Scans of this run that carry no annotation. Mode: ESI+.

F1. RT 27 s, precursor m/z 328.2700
# mass/charge,rel_int
75.026,144
98.984,92
117.072,32
190.872,107
208.883,112
218.867,279
236.878,182
245.865,57
246.862,999
263.876,33
264.872,410
278.888,37

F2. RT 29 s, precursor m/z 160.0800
# mass/charge,rel_int
56.942,66
72.937,140
97.969,251
113.963,999
118.032,43
127.979,74
141.958,126

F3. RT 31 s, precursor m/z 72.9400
# mass/charge,rel_int
55.054,491
56.314,196
62.536,190
68.273,214
72.937,999

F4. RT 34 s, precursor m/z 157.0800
# mass/charge,rel_int
56.965,75
69.070,77
70.942,123
72.937,133
74.938,115
78.997,74
95.973,297
106.992,80
111.968,999
113.963,208
114.966,79
115.964,532
139.963,142
157.083,409

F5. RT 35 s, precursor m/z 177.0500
# mass/charge,rel_int
72.937,89
75.026,87
96.961,406
97.969,180
113.963,546
114.971,117
117.935,169
118.032,122
128.950,429
130.966,147
130.979,82
135.945,115
141.958,335
149.023,999

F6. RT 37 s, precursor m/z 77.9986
# mass/charge,rel_int
61.011,342
62.019,49
62.990,45
63.998,999

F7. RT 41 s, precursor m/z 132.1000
# mass/charge,rel_int
70.006,36
72.937,999
75.026,45
78.999,72
79.996,44
88.004,114
89.002,58
90.947,53
113.964,747
115.156,73
115.964,219
117.959,110

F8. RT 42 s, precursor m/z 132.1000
# mass/charge,rel_int
72.937,999
75.026,50
78.999,52
88.004,92
89.002,37
90.948,62
113.964,718
115.964,167
117.959,79
127.980,32

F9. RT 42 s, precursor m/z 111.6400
# mass/charge,rel_int
56.965,579
61.007,516
70.013,735
70.942,177
78.999,623
79.018,187
79.996,428
83.997,91
88.004,999
89.002,494
95.012,95
98.961,158
100.957,65
110.132,84

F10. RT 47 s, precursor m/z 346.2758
# mass/charge,rel_int
75.026,999
89.042,31
93.036,85
117.073,189
242.229,30
286.219,616
287.222,36
304.229,296

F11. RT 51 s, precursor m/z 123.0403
# mass/charge,rel_int
56.965,427
61.007,886
68.982,301
70.013,999
77.020,81
79.018,336
81.070,48
82.014,480
83.014,66
86.025,54
86.993,268
95.049,44
100.024,100
101.008,40

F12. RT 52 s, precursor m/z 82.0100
# mass/charge,rel_int
53.019,147
58.998,140
62.024,527
67.022,45
69.032,26
71.029,572
78.037,71
82.014,999

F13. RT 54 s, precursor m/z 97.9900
# mass/charge,rel_int
56.965,999
61.007,35
70.980,57
71.940,196
72.937,232
77.999,108
78.037,38
81.070,35
82.014,33
82.996,32
87.004,93
87.042,50
90.948,72

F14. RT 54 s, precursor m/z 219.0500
# mass/charge,rel_int
129.022,192
147.033,169
170.859,76
173.048,567
182.962,319
183.963,70
191.059,344
192.926,95
198.235,144
200.973,999
201.974,221
203.766,136
214.988,58
219.054,199

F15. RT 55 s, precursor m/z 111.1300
# mass/charge,rel_int
56.965,893
61.007,790
70.013,999
70.980,44
77.020,44
79.018,410
82.014,45

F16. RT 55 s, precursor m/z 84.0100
# mass/charge,rel_int
54.017,66
56.965,48
60.995,106
62.062,78
63.023,499
64.006,52
71.029,62
72.028,482
77.007,62
79.014,59
79.035,81
81.100,48
82.014,139
84.011,999

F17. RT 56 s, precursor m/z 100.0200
# mass/charge,rel_int
56.965,999
61.007,423
70.013,484
70.980,49
79.018,162
82.014,279

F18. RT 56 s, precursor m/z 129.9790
# mass/charge,rel_int
69.983,319
70.980,748
71.940,434
71.952,116
82.014,112
83.014,380
84.011,999
84.960,204
88.952,140
88.990,258
102.022,136
111.010,291
112.006,798
112.967,332

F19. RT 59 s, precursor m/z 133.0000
# mass/charge,rel_int
56.965,999
68.982,888
69.983,82
70.065,51
70.980,64
72.937,187
82.014,50
86.993,510
97.001,70
97.991,93
101.008,63
113.964,108
114.987,240
132.998,110

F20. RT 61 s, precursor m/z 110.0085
# mass/charge,rel_int
56.965,810
61.007,839
70.013,999
79.018,330
86.025,33

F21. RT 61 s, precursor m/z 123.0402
# mass/charge,rel_int
56.965,380
61.007,999
68.982,326
69.983,38
70.013,993
77.020,49
79.018,262
82.014,432
83.014,43
86.993,158
100.024,39

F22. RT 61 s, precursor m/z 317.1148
# mass/charge,rel_int
84.960,432
156.077,74
182.962,85
186.922,62
198.940,999
200.973,544
206.888,58
214.917,637
216.951,875
218.984,204
228.987,188
230.890,226
232.927,173
271.906,150

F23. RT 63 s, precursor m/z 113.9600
# mass/charge,rel_int
53.019,209
56.965,42
62.024,651
69.032,60
70.013,31
71.029,847
71.940,92
72.937,158
78.037,164
80.034,39
82.014,999
83.014,67
84.960,46
100.024,73

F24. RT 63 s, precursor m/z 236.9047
# mass/charge,rel_int
84.959,684
122.924,115
129.022,202
147.032,206
154.967,100
172.943,114
172.978,182
173.048,913
191.058,636
199.941,615
200.937,999
217.952,478
218.948,833
219.053,798

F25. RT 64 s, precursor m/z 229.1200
# mass/charge,rel_int
64.006,166
81.069,185
84.959,426
96.962,216
97.969,268
113.964,371
129.982,199
131.019,397
140.961,279
145.930,411
151.039,293
163.940,261
187.081,999
188.084,272

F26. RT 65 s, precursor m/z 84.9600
# mass/charge,rel_int
56.965,999
69.033,290
82.014,155
84.960,797

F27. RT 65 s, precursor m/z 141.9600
# mass/charge,rel_int
56.942,64
72.937,32
82.014,999
83.014,268
84.011,221
97.969,88
100.024,165
102.022,43
113.964,170

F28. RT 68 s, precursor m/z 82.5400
# mass/charge,rel_int
53.019,170
58.998,163
61.086,116
62.024,834
62.983,88
63.023,72
63.965,50
69.881,126
70.945,50
71.029,999
72.028,99
75.889,54
78.037,86
79.890,51

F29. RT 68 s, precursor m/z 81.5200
# mass/charge,rel_int
53.019,113
58.998,160
62.024,754
67.022,44
69.031,48
69.880,36
71.029,999
78.037,139
79.890,32

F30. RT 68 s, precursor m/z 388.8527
# mass/charge,rel_int
122.924,999
214.918,153
223.064,36
225.043,46
236.906,107

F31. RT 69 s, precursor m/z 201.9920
# mass/charge,rel_int
60.986,37
78.997,250
84.959,106
97.008,35
97.969,68
99.969,33
102.013,128
113.964,167
130.008,999
137.964,64
141.958,118
161.012,65
175.081,123

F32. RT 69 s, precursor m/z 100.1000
# mass/charge,rel_int
56.965,999
61.007,403
61.942,40
68.886,31
68.890,61
70.012,499
70.980,69
79.018,180
82.014,225
83.049,36

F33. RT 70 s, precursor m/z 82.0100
# mass/charge,rel_int
53.019,114
58.998,152
62.024,550
67.022,37
69.032,51
71.029,775
78.037,138
80.034,27
82.014,999

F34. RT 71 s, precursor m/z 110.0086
# mass/charge,rel_int
56.965,644
61.007,685
69.070,41
70.013,999
71.940,36
72.937,424
77.999,287
78.999,92
79.018,350
81.033,38
86.025,43
87.004,275
88.004,152
97.968,38

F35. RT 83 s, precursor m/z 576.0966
# mass/charge,rel_int
85.028,94
173.961,59
185.961,154
209.961,159
215.972,147
216.980,45
227.972,108
233.982,140
275.992,999
276.999,246
287.993,35
294.003,320
306.001,216
324.014,63

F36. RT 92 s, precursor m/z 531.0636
# mass/charge,rel_int
85.028,50
174.969,186
186.969,161
198.968,408
203.972,53
215.970,52
216.979,156
248.968,50
275.993,254
277.000,999
278.003,56
289.001,59
464.018,44
523.701,43

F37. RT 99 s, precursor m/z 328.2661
# mass/charge,rel_int
75.026,999
85.028,37
89.042,32
93.037,84
98.984,623
117.073,140
227.104,33
286.219,138
304.231,42

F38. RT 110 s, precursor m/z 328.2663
# mass/charge,rel_int
75.026,999
93.036,69
98.984,644
113.964,260
117.073,116
130.979,68
132.958,82
155.975,40
158.974,93
174.968,41
181.990,220
197.984,119
215.972,67
286.219,157

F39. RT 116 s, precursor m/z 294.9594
# mass/charge,rel_int
98.984,33
115.039,197
129.018,208
133.050,35
157.049,999
158.053,104

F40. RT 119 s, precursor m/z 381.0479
# mass/charge,rel_int
105.927,34
125.068,38
130.979,161
144.994,36
173.958,34
187.006,225
189.021,999
191.016,41
201.955,39
205.016,38
207.031,607

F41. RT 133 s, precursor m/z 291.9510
# mass/charge,rel_int
79.892,56
88.076,145
89.059,58
157.083,999
237.211,68
239.091,100

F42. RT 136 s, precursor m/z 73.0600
# mass/charge,rel_int
63.075,348
63.564,436
64.059,505
65.066,427
65.582,426
66.100,471
67.156,462
67.694,611
68.237,886
68.788,652
69.345,802
69.909,924
70.480,999
71.058,949

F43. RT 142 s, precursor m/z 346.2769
# mass/charge,rel_int
71.966,55
71.969,62
75.026,999
76.957,100
93.036,61
117.073,153
153.018,53
286.218,634
290.956,85
290.991,265
299.133,111
300.845,49
300.874,50
304.229,269

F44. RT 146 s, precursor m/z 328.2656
# mass/charge,rel_int
75.026,999
93.036,93
98.984,649
117.073,107
286.221,157
304.231,80

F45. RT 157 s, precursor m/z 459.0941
# mass/charge,rel_int
137.060,170
195.011,42
221.083,33
239.000,342
257.010,999
257.100,44
258.014,38
274.013,47
275.021,130

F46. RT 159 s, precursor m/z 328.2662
# mass/charge,rel_int
75.026,999
89.041,46
93.037,84
98.984,618
117.073,136
223.027,34
241.038,182
259.050,120
286.219,100
304.229,52

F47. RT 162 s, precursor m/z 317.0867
# mass/charge,rel_int
96.887,80
100.997,62
114.091,365
125.061,68
135.044,91
136.912,66
153.018,999
154.023,79
185.998,90
213.021,75
239.000,77
241.038,90
252.010,108
257.011,87

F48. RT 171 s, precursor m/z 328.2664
# mass/charge,rel_int
75.026,999
89.041,37
93.037,45
98.984,773
117.073,136
241.038,31
286.219,140
304.232,33

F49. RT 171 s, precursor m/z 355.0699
# mass/charge,rel_int
73.047,515
118.077,142
161.096,999
176.120,271
177.091,441
216.841,67
243.995,75
249.184,964
268.977,137
275.325,87
285.010,375

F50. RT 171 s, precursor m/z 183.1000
# mass/charge,rel_int
56.942,55
72.937,102
95.049,43
97.969,350
113.964,999
123.044,37
123.080,40
127.979,61
137.096,31
141.958,486
165.091,39
183.101,41

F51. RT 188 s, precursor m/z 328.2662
# mass/charge,rel_int
75.026,999
93.037,78
98.984,619
117.073,135
286.218,139
304.230,72

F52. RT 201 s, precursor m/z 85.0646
# mass/charge,rel_int
56.965,399
67.016,236
67.054,246
85.064,999

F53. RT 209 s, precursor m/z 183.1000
# mass/charge,rel_int
56.942,52
72.937,105
95.085,31
97.969,345
113.964,999
119.085,43
123.080,46
127.979,73
137.096,53
141.958,511
165.091,57
183.101,36

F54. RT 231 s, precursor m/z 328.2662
# mass/charge,rel_int
75.026,999
89.041,31
93.036,46
98.984,629
117.073,133
246.862,35
269.069,50
286.219,111
287.083,31
304.229,39

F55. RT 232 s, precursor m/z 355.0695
# mass/charge,rel_int
73.047,683
75.026,52
91.058,60
118.077,115
161.096,999
176.120,328
177.091,507
249.184,998
267.979,60
268.979,80
285.010,246

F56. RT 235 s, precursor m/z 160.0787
# mass/charge,rel_int
56.942,73
72.937,138
74.042,33
75.026,185
92.053,156
95.085,46
97.969,215
113.964,999
118.032,320
127.979,78
133.065,60
136.042,54
141.958,125

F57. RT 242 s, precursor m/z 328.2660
# mass/charge,rel_int
75.026,999
93.037,91
98.984,664
117.073,120
157.083,82
286.220,132
304.231,85

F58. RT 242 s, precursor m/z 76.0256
# mass/charge,rel_int
53.409,46
55.177,46
56.704,68
56.965,999
58.029,52
59.419,52
60.350,49
70.724,70
70.980,67

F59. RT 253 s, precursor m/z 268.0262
# mass/charge,rel_int
64.036,31
70.958,36
87.052,35
98.984,251
135.080,42
151.039,68
161.096,53
163.076,49
177.091,574
195.101,999
196.106,39
227.001,370
245.009,352

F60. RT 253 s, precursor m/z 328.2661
# mass/charge,rel_int
75.026,999
93.037,61
98.984,674
117.073,112
157.083,34
286.220,153
304.229,37

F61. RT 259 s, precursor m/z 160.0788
# mass/charge,rel_int
56.942,75
72.937,140
74.042,38
75.026,203
92.052,157
97.969,251
113.060,35
113.964,999
118.032,338
127.979,76
133.065,62
136.042,56
141.055,33
141.958,129

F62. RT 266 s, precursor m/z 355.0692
# mass/charge,rel_int
73.047,731
78.080,72
79.920,50
79.927,55
118.077,91
118.938,60
161.096,909
176.119,373
177.091,564
194.827,72
249.184,999
268.979,230
285.010,124

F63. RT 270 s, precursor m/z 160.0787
# mass/charge,rel_int
56.942,82
72.937,133
74.042,40
75.026,240
92.052,211
97.969,257
113.060,45
113.963,999
118.032,368
127.979,70
133.064,88
136.042,64
141.054,37
141.958,135

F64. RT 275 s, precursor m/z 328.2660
# mass/charge,rel_int
75.026,999
89.041,70
93.037,85
98.984,748
117.073,105
246.863,31
286.220,148
304.229,41

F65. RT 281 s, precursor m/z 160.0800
# mass/charge,rel_int
56.942,78
72.937,135
74.042,61
75.026,308
92.052,235
95.085,34
97.969,250
113.964,999
114.091,37
118.032,460
127.979,80
133.065,102
136.042,88
141.958,113

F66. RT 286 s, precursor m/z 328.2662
# mass/charge,rel_int
75.026,999
89.041,35
93.037,105
98.984,629
117.073,153
269.070,33
286.218,137
304.230,31

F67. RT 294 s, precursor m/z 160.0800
# mass/charge,rel_int
56.942,87
72.937,141
74.042,44
75.026,220
92.052,184
95.085,31
97.969,281
113.964,999
118.032,345
127.979,69
133.065,84
136.042,61
141.958,128

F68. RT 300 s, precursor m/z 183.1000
# mass/charge,rel_int
56.942,41
72.937,105
97.969,295
113.964,999
123.080,46
127.979,79
137.096,55
141.958,506
165.091,36

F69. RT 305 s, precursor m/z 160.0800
# mass/charge,rel_int
56.942,79
72.937,128
74.042,40
75.026,182
92.052,145
97.969,244
113.964,999
118.032,308
127.979,74
133.065,79
136.042,52
141.958,131

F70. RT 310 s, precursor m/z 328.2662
# mass/charge,rel_int
75.026,999
93.036,51
98.984,802
117.073,141
286.219,147
304.230,45

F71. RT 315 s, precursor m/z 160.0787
# mass/charge,rel_int
56.942,73
72.937,139
74.042,46
75.026,215
92.052,179
97.969,246
113.964,999
114.091,30
118.032,372
127.979,80
133.065,73
136.042,69
137.060,58
141.959,126

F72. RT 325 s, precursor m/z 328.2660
# mass/charge,rel_int
75.026,999
93.037,95
98.984,669
117.073,164
241.037,94
286.220,143
304.229,53

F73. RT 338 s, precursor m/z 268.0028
# mass/charge,rel_int
98.984,258
113.963,56
151.075,127
161.096,70
163.075,61
177.091,589
192.995,165
195.101,999
225.991,34
236.984,85

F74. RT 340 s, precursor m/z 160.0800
# mass/charge,rel_int
56.942,71
72.937,139
74.042,40
75.026,244
92.053,180
97.969,219
113.964,999
118.032,391
127.979,76
133.065,78
136.042,69
141.958,122

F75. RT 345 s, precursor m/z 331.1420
# mass/charge,rel_int
91.054,999
92.058,90
98.984,515
149.023,543
149.059,280
185.049,323
203.059,166
215.000,447
233.010,490
235.012,142
271.025,80
272.034,62
273.029,160
291.038,66

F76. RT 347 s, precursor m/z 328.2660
# mass/charge,rel_int
75.026,999
89.041,37
93.036,113
98.984,848
117.073,136
133.101,34
170.002,45
246.864,47
286.220,168
304.229,88

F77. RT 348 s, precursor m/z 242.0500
# mass/charge,rel_int
72.937,33
139.021,37
140.999,33
141.958,67
183.010,344
199.005,30
200.201,87
201.020,999
202.024,40
217.016,39
219.031,191

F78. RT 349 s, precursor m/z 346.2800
# mass/charge,rel_int
75.026,999
89.041,39
93.036,84
117.073,216
200.013,38
201.021,72
219.032,37
230.212,53
242.229,34
286.219,813
287.220,89
304.230,361

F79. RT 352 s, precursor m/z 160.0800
# mass/charge,rel_int
56.942,87
72.937,159
74.042,46
75.026,262
92.052,219
97.969,274
113.964,999
118.032,406
127.979,61
133.065,76
136.042,67
141.958,124

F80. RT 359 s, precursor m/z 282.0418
# mass/charge,rel_int
57.070,45
59.894,31
79.891,39
149.023,86
150.027,170
151.028,220
151.867,38
201.020,70
211.028,55
213.888,58
241.015,999
242.019,48
259.026,60

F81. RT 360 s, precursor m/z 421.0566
# mass/charge,rel_int
75.026,298
117.073,70
137.060,999
149.045,277
192.995,171
236.985,59
244.102,42
248.948,43
250.734,49
286.220,81
360.238,90
364.119,46
385.368,53
411.058,44

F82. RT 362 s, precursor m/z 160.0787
# mass/charge,rel_int
56.942,73
72.937,138
74.042,46
75.026,248
92.052,191
97.969,253
113.964,999
118.032,378
125.060,30
127.979,65
133.065,86
136.042,67
141.958,120

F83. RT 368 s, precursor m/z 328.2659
# mass/charge,rel_int
75.026,999
93.037,86
98.984,735
117.073,137
157.084,32
246.863,48
286.220,128

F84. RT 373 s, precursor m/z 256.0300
# mass/charge,rel_int
105.034,32
137.060,51
138.984,32
152.999,76
163.075,57
168.994,70
171.010,167
187.006,39
215.000,601
216.003,32
232.015,32
233.010,999
234.013,67
247.026,59

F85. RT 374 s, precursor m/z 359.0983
# mass/charge,rel_int
58.995,36
73.907,41
75.026,76
91.054,55
163.075,106
181.017,85
184.216,48
199.028,999
217.038,604
231.052,84
233.011,70

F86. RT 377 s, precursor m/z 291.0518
# mass/charge,rel_int
71.106,45
157.083,999
170.002,64
188.013,88
215.000,381
233.011,535
245.084,72
251.022,68

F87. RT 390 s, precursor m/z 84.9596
# mass/charge,rel_int
56.050,274
56.965,581
57.033,356
67.016,513
67.054,999

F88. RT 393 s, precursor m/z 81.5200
# mass/charge,rel_int
53.039,122
63.007,71
65.993,269
79.054,999

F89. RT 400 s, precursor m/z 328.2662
# mass/charge,rel_int
75.026,999
89.042,41
93.037,120
98.984,749
117.073,115
157.084,89
246.862,81
286.219,154
304.233,32

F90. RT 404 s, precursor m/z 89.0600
# mass/charge,rel_int
56.965,112
61.029,999
70.065,237
72.044,251
89.059,60

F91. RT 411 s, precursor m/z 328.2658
# mass/charge,rel_int
75.026,999
93.036,82
98.984,594
117.073,138
149.059,33
286.219,144
304.230,56

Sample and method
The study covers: Bacteria, Fungi
Acquired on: Q Exactive Plus
Preparation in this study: Wood shavings (20 mg) extracted in 50/50 methanol/water overnight; swabs extracted in ethanol; dried and reconstituted in 5% acetonitrile/water with 0.1% formic acid; reverse phase LC-MS/MS on Q Exactive Plus.
This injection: material: wood shavings extract; method: reverse phase LC-MS/MS, Q Exactive Plus; extract: 50% methanol soak
Dataset: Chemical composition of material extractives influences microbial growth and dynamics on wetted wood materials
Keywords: metabolomics, built environment, wood
